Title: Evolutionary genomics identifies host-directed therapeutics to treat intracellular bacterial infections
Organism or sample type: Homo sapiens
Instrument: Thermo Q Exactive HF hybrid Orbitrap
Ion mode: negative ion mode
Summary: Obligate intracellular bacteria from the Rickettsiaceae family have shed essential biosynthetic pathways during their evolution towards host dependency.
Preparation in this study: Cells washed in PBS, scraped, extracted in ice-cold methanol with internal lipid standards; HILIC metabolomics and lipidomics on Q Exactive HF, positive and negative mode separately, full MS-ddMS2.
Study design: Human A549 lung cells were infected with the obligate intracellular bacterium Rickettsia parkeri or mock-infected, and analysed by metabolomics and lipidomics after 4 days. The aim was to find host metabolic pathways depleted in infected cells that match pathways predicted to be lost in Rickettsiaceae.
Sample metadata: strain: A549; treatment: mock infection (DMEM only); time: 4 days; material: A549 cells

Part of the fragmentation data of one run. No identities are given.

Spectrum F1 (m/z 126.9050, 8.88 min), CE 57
m/z	Relative intensity %
126.8779	1
126.9049	100
126.9276	1
126.9364	1

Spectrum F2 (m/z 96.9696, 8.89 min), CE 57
m/z	Relative intensity %
78.9590	100
96.9696	12

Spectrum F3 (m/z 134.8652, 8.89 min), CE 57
m/z	Relative intensity %
75.0087	1
134.8653	100

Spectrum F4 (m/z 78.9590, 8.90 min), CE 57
m/z	Relative intensity %
78.9591	100

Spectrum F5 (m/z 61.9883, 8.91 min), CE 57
m/z	Relative intensity %
61.9882	100

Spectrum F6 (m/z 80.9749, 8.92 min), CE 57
m/z	Relative intensity %
79.9134	100

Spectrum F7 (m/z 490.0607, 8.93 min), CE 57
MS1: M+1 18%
m/z	Relative intensity %
78.9588	33
96.8743	10
110.0247	100
126.8592	9
221.8986	15
240.0509	39
302.0529	53
305.2376	9
320.0611	11
397.9582	9

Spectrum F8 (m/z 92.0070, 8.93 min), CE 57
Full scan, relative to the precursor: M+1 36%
m/z	Relative intensity %
51.6951	100

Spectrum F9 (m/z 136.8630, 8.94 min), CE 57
m/z	Relative intensity %
78.9591	2
93.0346	2
94.0418	1
136.8628	100

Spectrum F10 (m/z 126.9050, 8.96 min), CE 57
m/z	Relative intensity %
57.0848	1
126.9049	100

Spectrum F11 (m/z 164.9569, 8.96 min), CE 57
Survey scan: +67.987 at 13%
m/z	Relative intensity %
54.9695	5
75.0086	19
78.9591	98
83.0433	5
88.0317	4
96.9695	100
104.9187	6
131.1581	5

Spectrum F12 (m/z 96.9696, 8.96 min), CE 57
m/z	Relative intensity %
78.9590	100
96.9696	10

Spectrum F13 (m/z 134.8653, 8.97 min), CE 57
m/z	Relative intensity %
75.0085	2
103.0861	1
134.8653	100

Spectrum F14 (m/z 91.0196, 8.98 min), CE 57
m/z	Relative intensity %
58.5086	85
69.0932	79
74.4067	79
77.3068	100

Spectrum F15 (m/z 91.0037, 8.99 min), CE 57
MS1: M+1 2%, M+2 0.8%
m/z	Relative intensity %
51.5322	100

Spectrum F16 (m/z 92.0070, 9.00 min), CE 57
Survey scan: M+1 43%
m/z	Relative intensity %
91.0164	100

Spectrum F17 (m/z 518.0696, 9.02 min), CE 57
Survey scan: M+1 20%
m/z	Relative intensity %
78.9591	100
96.9696	20
210.9758	8
346.0565	88

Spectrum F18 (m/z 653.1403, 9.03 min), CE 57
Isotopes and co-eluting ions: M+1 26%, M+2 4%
m/z	Relative intensity %
78.9591	100
96.9697	16
107.0358	2
134.0473	9
143.0454	2
150.9795	3
306.0764	11
346.0561	78

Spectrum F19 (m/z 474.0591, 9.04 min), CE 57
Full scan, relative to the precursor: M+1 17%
m/z	Relative intensity %
78.9590	100
166.9750	35

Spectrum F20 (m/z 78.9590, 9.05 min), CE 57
m/z	Relative intensity %
62.9639	1
78.9590	100

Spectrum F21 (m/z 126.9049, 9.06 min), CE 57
m/z	Relative intensity %
76.9775	1
95.0541	1
126.9049	100

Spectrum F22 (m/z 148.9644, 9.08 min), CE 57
m/z	Relative intensity %
50.1855	2
64.5939	2
66.7987	2
67.2453	2
70.9623	2
71.4222	2
76.5429	2
78.9590	100
109.5135	2
148.9643	72

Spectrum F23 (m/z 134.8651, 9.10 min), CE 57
m/z	Relative intensity %
133.3617	1
134.8653	100

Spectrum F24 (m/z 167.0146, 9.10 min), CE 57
m/z	Relative intensity %
78.9590	100

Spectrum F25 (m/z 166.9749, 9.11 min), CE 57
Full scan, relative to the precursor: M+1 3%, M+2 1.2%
m/z	Relative intensity %
78.9590	100

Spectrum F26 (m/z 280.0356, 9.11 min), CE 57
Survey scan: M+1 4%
m/z	Relative intensity %
78.9590	77
96.9696	100

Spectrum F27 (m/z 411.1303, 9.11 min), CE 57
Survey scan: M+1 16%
m/z	Relative intensity %
78.9591	100
127.1433	9
168.0431	76
228.0646	50
378.8647	9

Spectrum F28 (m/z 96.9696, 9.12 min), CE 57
m/z	Relative intensity %
78.9590	100
96.9696	12

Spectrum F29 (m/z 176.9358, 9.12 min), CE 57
m/z	Relative intensity %
78.9590	100
158.9254	16
176.9359	14

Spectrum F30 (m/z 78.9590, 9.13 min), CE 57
m/z	Relative intensity %
62.9640	1
78.9591	100

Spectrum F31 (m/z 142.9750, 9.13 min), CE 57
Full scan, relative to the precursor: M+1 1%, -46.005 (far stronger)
m/z	Relative intensity %
55.2245	99
70.9524	84
112.9386	100
129.4196	82

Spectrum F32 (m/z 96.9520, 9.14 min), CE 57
m/z	Relative intensity %
78.9591	100

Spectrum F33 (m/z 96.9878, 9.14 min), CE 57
m/z	Relative intensity %
78.9591	100

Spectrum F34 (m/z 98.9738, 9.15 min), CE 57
m/z	Relative intensity %
78.9591	35
80.9633	100
98.9739	18

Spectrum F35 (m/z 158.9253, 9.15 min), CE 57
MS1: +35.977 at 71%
m/z	Relative intensity %
78.9590	100
158.9254	74

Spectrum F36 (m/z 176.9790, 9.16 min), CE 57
m/z	Relative intensity %
78.9591	100
158.9254	17

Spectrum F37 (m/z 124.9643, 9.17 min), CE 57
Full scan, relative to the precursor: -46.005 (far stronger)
m/z	Relative intensity %
78.9590	100
81.1389	5
102.0197	5

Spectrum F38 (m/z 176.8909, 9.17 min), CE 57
m/z	Relative intensity %
78.9591	100
158.9254	15

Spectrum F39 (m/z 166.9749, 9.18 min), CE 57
m/z	Relative intensity %
78.9590	100

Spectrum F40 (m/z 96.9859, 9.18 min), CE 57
m/z	Relative intensity %
78.9590	100

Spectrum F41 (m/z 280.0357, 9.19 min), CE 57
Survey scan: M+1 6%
m/z	Relative intensity %
78.9591	83
96.9696	100

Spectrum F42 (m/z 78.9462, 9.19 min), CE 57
m/z	Relative intensity %
62.9640	100

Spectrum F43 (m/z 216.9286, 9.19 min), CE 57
m/z	Relative intensity %
78.9590	100
96.9696	85
198.9181	12

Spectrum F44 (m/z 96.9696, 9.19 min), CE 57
m/z	Relative intensity %
78.9591	100
96.9696	12

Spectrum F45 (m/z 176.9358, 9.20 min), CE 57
m/z	Relative intensity %
78.9590	100
158.9253	16
176.9359	12

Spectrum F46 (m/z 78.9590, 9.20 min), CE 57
m/z	Relative intensity %
62.9640	1
78.9590	100

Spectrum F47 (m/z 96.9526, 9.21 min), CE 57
m/z	Relative intensity %
78.9591	100

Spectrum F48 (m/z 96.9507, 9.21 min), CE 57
m/z	Relative intensity %
78.9591	100

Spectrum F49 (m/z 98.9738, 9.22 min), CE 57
m/z	Relative intensity %
78.9591	38
80.9633	100
98.9738	18

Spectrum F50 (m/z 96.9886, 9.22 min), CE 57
m/z	Relative intensity %
78.9591	100

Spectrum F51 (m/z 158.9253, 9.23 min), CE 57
m/z	Relative intensity %
78.9590	100
158.9253	77

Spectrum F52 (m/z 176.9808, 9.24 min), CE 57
m/z	Relative intensity %
78.9590	100
158.9253	19

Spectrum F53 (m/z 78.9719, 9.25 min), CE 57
m/z	Relative intensity %
62.9640	100

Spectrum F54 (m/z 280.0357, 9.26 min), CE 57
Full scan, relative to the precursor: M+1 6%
m/z	Relative intensity %
78.9591	80
96.9696	100

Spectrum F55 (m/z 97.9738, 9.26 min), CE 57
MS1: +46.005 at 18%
m/z	Relative intensity %
78.9590	60
79.9633	100
80.9634	12
97.9739	17

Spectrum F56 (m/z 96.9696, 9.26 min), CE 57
m/z	Relative intensity %
78.9590	100
96.9696	12

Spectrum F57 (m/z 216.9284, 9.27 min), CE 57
m/z	Relative intensity %
78.9591	100
96.9697	83
198.9178	11

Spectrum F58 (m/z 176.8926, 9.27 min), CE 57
m/z	Relative intensity %
78.9591	100
158.9254	16

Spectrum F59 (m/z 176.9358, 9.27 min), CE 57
m/z	Relative intensity %
78.9590	100
158.9253	14
176.9359	15

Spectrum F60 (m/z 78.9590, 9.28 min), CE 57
m/z	Relative intensity %
62.9640	1
78.9591	100

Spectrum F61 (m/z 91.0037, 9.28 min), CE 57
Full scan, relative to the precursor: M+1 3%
m/z	Relative intensity %
91.0593	100

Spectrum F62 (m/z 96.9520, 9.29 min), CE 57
m/z	Relative intensity %
78.9590	100

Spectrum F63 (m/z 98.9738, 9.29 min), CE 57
m/z	Relative intensity %
78.9591	36
80.9633	100
98.9739	18

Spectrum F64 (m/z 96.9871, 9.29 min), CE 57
m/z	Relative intensity %
78.9591	100

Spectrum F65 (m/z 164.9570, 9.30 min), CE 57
m/z	Relative intensity %
52.6574	2
78.4707	2
78.9591	100
80.7440	2
96.9696	93
116.4578	2
136.5521	2

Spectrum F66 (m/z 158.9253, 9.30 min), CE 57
m/z	Relative intensity %
78.9591	100
158.9254	73

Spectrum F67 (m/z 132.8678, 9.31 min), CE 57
m/z	Relative intensity %
78.9589	7
96.9697	9
115.0046	2
132.8678	100

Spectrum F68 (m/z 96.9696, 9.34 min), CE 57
m/z	Relative intensity %
78.9591	100
96.9696	12

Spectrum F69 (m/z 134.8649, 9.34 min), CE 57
m/z	Relative intensity %
53.9445	1
96.9696	2
134.8653	100

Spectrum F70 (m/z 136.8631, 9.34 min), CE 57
m/z	Relative intensity %
54.0648	2
54.0758	3
92.8731	3
93.0344	4
136.8627	100

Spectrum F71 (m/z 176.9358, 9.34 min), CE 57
m/z	Relative intensity %
78.9591	100
158.9254	14
176.9358	14

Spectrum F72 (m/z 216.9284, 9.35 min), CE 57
m/z	Relative intensity %
78.9590	100
96.9696	84
198.9179	11

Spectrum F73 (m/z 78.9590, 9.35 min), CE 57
m/z	Relative intensity %
62.9641	1
78.9590	100

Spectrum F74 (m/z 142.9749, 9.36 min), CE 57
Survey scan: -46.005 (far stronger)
m/z	Relative intensity %
53.8445	86
60.6151	92
61.1651	85
96.3873	100

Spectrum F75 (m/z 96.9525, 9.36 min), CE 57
m/z	Relative intensity %
78.9590	100

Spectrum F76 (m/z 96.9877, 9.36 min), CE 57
m/z	Relative intensity %
78.9590	100

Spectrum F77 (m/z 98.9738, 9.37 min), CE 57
m/z	Relative intensity %
78.9590	36
80.9633	100
98.9738	17

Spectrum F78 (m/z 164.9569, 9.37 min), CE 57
m/z	Relative intensity %
78.9590	89
96.9696	100
96.9896	2

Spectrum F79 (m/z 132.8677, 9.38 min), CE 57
m/z	Relative intensity %
56.0824	1
71.0140	1
78.9590	1
89.9783	1
96.9694	2
115.0036	1
132.8678	100

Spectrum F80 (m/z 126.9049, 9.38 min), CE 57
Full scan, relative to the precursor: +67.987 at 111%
m/z	Relative intensity %
126.8757	2
126.9049	100
126.9286	2

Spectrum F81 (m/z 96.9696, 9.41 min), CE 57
m/z	Relative intensity %
78.9590	100
96.9696	12

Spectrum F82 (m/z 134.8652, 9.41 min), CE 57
m/z	Relative intensity %
96.9691	1
134.8653	100

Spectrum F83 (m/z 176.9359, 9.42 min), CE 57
m/z	Relative intensity %
78.9590	100
158.9253	16
176.9359	16

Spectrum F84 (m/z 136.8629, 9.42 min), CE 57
m/z	Relative intensity %
93.0347	3
126.9196	2
136.8627	100

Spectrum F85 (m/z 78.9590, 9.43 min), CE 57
m/z	Relative intensity %
62.9641	1
78.9591	100

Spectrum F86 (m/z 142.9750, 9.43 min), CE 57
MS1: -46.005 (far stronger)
m/z	Relative intensity %
87.7555	93
93.3612	95
100.7177	100

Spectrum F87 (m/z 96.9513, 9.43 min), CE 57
m/z	Relative intensity %
78.9590	100

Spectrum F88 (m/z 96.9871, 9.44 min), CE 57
m/z	Relative intensity %
78.9590	100

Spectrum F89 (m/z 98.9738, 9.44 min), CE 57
m/z	Relative intensity %
78.9590	40
80.9633	100
98.9738	16

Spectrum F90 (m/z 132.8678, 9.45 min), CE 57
m/z	Relative intensity %
71.0140	1
78.9590	1
96.9697	1
115.0036	1
132.8679	100

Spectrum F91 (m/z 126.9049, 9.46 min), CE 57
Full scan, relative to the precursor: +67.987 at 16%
m/z	Relative intensity %
126.8774	2
126.9049	100
126.9276	1
